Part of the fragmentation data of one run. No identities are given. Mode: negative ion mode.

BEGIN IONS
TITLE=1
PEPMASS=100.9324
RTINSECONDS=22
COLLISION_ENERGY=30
73.0285 50
91.8952 29
100.9324 999
END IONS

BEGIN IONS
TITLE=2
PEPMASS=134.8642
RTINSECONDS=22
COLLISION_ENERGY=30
134.8644 999
134.8931 69
END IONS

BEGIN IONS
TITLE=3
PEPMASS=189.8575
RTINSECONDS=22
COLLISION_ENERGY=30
61.9871 168
143.8643 999
161.8750 487
189.8578 132
END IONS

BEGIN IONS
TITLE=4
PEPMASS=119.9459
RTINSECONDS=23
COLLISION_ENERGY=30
61.9871 999
END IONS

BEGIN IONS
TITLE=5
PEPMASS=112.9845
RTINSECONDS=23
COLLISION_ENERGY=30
54.2608 777
58.9327 780
85.1133 999
END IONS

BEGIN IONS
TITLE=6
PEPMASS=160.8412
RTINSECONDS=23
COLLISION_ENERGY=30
73.0283 11
160.8413 999
END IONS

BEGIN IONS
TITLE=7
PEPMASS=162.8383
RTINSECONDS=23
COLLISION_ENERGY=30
61.9871 132
162.8384 999
END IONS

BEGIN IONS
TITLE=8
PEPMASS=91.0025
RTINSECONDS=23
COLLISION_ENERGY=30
80.2077 999
END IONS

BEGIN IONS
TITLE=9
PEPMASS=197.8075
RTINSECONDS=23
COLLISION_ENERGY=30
61.9870 51
141.9110 43
153.8990 52
160.8414 352
162.8383 955
197.8075 999
END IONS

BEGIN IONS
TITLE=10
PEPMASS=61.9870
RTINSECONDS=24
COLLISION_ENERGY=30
61.9870 999
END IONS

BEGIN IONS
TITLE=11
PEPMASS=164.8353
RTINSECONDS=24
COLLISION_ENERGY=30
61.9870 25
121.0281 49
137.9665 6
164.8354 999
END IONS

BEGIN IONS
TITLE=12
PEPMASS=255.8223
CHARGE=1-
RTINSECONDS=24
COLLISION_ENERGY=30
219.8453 999
END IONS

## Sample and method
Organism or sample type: Arabidopsis thaliana
Mass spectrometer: Thermo Q Exactive HF hybrid Orbitrap
Preparation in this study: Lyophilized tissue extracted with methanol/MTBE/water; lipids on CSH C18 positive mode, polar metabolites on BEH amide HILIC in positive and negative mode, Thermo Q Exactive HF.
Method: HILIC amide, negative mode
Material: plant tissue
Study: Arabidopsis Nit1 knockout metabolomics
